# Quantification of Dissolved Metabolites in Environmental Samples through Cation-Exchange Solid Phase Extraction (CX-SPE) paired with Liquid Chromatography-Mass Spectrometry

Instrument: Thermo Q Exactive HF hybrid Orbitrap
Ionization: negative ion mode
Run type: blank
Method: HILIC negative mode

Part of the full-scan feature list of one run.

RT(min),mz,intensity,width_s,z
1.58,189.113,4.7e4,7,-
1.58,334.857,4.3e4,9,-
1.58,120.971,3.4e4,6,-
1.59,223.028,7.4e4,15,-
1.59,304.846,7.1e4,10,-
1.59,212.239,3.9e4,7,-
1.59,169.123,3.8e4,9,-
1.61,183.004,1.1e5,8,-
1.61,139.076,8.6e4,5,-
1.61,212.132,8.4e4,65,-
1.61,209.082,6.1e4,10,-
1.61,167.071,5.4e4,26,-
1.61,211.097,5.2e4,24,-
1.61,195.102,4.8e4,4,-
1.61,261.114,4.3e4,9,-
1.61,269.103,4.1e4,43,-
1.63,231.003,2.3e5,6,-
1.63,162.067,2.3e5,22,-
1.63,233.000,2.3e5,6,-
1.63,108.019,1.9e5,5,-
1.63,121.040,1.8e5,5,-
1.63,202.073,1.8e5,5,-
1.63,149.046,1.8e5,5,-
1.63,228.951,1.7e5,6,-
1.63,103.039,1.6e5,8,-
1.63,69.008,1.6e5,5,-
1.63,230.948,1.5e5,7,-
1.63,161.046,1.5e5,13,-
1.63,123.067,1.4e5,4,-
1.63,184.062,1.3e5,19,-
1.63,104.024,1.1e5,4,-
1.63,188.057,1.1e5,9,-
1.63,227.129,1.1e5,15,-
1.63,174.067,1.0e5,9,-
1.63,164.046,9.8e4,6,-
1.63,84.019,9.8e4,10,-
1.63,191.094,9.6e4,5,-
1.63,165.077,9.5e4,5,-
1.63,226.181,9.1e4,11,-
1.63,193.073,8.6e4,12,-
1.63,94.040,8.6e4,10,-
1.63,79.029,8.5e4,4,-
1.63,228.089,8.1e4,9,-
1.63,135.030,7.1e4,10,-
1.63,176.057,6.2e4,6,-
1.63,187.073,5.6e4,9,-
1.63,154.061,5.3e4,8,-
1.63,211.134,4.7e4,12,-
1.63,197.118,4.2e4,10,-
1.63,96.044,4.1e4,56,-
1.63,125.096,3.8e4,12,-
1.63,176.094,3.4e4,13,-
1.64,76.987,1.1e5,4,-
1.64,360.756,5.0e4,7,-
1.64,420.171,4.3e4,35,-
1.64,99.008,3.4e4,6,-
1.66,358.758,2.3e5,8,-
1.66,356.760,2.1e5,7,-
1.66,354.762,8.0e4,6,-
1.66,153.055,7.6e4,6,-
1.66,314.768,7.6e4,6,-
1.66,312.770,7.5e4,8,-
1.66,61.998,6.9e4,14,-
1.66,225.077,5.4e4,53,-
1.66,179.034,4.9e4,8,-
1.66,111.008,4.3e4,22,-
1.67,322.858,9.3e4,6,-
1.67,201.113,8.0e4,25,-
1.67,245.049,5.6e4,7,-
1.67,207.081,4.4e4,5,-
1.67,235.061,4.0e4,11,-
1.67,147.081,3.5e4,6,-
1.69,242.176,2.4e5,12,-
1.69,277.072,1.2e5,7,-
1.69,153.091,8.8e4,10,-
1.69,215.129,7.4e4,8,-
1.69,207.066,5.9e4,7,-
1.69,191.071,5.7e4,10,-
1.69,228.205,4.9e4,43,-
1.69,155.107,4.5e4,21,-
1.69,171.831,4.0e4,21,-
1.69,292.865,3.4e4,10,-
1.69,193.103,3.4e4,7,-
1.70,148.952,1.9e5,586,-
1.70,210.078,1.6e5,7,-
1.70,149.009,1.6e5,7,-
1.70,119.060,1.6e5,13,-
1.70,203.093,1.1e5,6,-
1.70,115.029,9.6e4,14,-
1.70,243.100,9.5e4,8,-
1.70,237.090,9.5e4,13,-
1.70,193.087,8.7e4,10,-
1.70,155.035,8.3e4,19,-
1.70,200.057,6.4e4,10,-
1.70,227.105,5.3e4,44,-
1.70,158.035,5.0e4,7,-
1.70,215.002,4.9e4,6,-
1.70,308.823,4.5e4,4,-
1.70,159.030,4.0e4,11,-
1.70,254.104,3.9e4,15,-
1.70,164.065,3.8e4,8,-
1.70,222.078,3.5e4,10,-
1.72,198.078,2.2e5,8,-
1.72,294.844,2.0e5,9,-
1.72,153.022,2.0e5,6,-
1.72,162.078,1.9e5,9,-
1.72,240.951,1.3e5,6,-
1.72,216.089,1.2e5,8,-
1.72,242.949,1.2e5,8,-
1.72,213.113,1.1e5,9,-
1.72,248.897,8.0e4,9,-
1.72,169.052,6.9e4,8,-
1.74,145.086,2.4e5,6,-
1.74,146.072,2.4e5,8,-
1.74,189.078,2.3e5,8,-
1.74,172.062,2.2e5,12,-
1.74,173.083,2.2e5,8,-
1.74,116.024,2.1e5,7,-
1.74,134.071,1.9e5,11,-
1.74,89.013,1.8e5,10,-
1.74,141.000,1.7e5,21,-
1.74,133.040,1.6e5,8,-
1.74,123.067,1.5e5,7,-
1.74,174.078,1.5e5,7,-
1.74,200.094,1.5e5,8,-
1.74,161.083,1.4e5,13,-
1.74,160.051,1.4e5,8,-
1.74,119.024,1.4e5,7,-
1.74,135.055,1.4e5,6,-
1.74,183.067,1.4e5,8,-
1.74,156.056,1.2e5,8,-
1.74,292.846,1.2e5,9,-
1.74,107.037,1.0e5,11,-
1.74,204.089,9.9e4,7,-
1.74,142.040,9.5e4,10,-
1.74,160.062,9.0e4,8,-
1.74,148.062,8.7e4,6,-
1.74,175.097,8.6e4,7,-
1.74,199.073,8.3e4,21,-
1.74,117.045,8.2e4,8,-
1.74,110.043,8.1e4,22,-
1.74,211.074,7.3e4,27,-
1.74,176.082,6.9e4,8,-
1.74,179.057,6.5e4,51,-
1.74,230.105,6.5e4,16,-
1.74,218.105,6.5e4,8,-
1.74,93.045,6.0e4,5,-
1.74,146.054,5.8e4,14,-
1.74,201.089,5.5e4,16,-
1.74,147.056,5.0e4,15,-
1.74,178.062,4.8e4,14,-
1.74,167.107,4.8e4,12,-
1.74,195.102,3.9e4,6,-
1.74,250.145,3.9e4,18,-
1.74,129.045,3.4e4,10,-
1.75,114.019,1.2e5,13,-
1.75,187.007,1.2e5,7,-
1.75,296.842,1.0e5,8,-
1.75,256.946,8.1e4,5,-
1.75,250.894,7.6e4,7,-
1.75,258.944,5.6e4,5,-
1.75,93.019,5.2e4,4,-
1.75,241.072,4.7e4,18,-
1.75,68.024,4.4e4,8,-
1.75,115.050,3.7e4,15,-
1.75,119.048,3.6e4,7,-
1.77,196.025,8.0e4,11,-
1.77,165.091,5.8e4,8,-
1.77,305.082,4.5e4,30,-
1.78,249.970,1.6e5,382,-
1.78,167.053,1.2e5,25,-
1.78,212.020,7.4e4,9,-
1.78,212.236,5.6e4,18,-
1.78,151.076,5.2e4,15,-
1.78,276.918,4.9e4,5,-
1.78,393.010,4.3e4,225,-
1.78,207.050,3.3e4,9,-
1.80,185.064,1.7e5,6,-
1.80,141.000,1.5e5,19,-
1.80,195.066,1.1e5,9,-
1.80,113.054,1.0e5,6,-
1.80,182.046,8.9e4,7,-
1.80,93.020,3.7e4,20,-
1.81,152.035,8.8e4,7,-
1.81,169.833,6.8e4,22,-
1.81,379.138,4.7e4,11,-
1.81,257.939,4.1e4,14,-
1.81,145.123,3.7e4,8,-
1.81,228.160,3.6e4,6,-
1.81,242.930,3.5e4,7,-
1.81,191.035,3.3e4,9,-
1.83,112.985,1.6e5,8,-
1.83,473.284,9.1e4,22,-
1.83,239.093,4.7e4,62,-
1.83,213.964,4.7e4,5,-
1.83,112.014,4.6e4,60,-
1.83,170.027,3.8e4,12,-
1.85,169.123,1.7e5,10,-
1.85,211.061,8.3e4,8,-
1.85,113.096,4.3e4,5,-
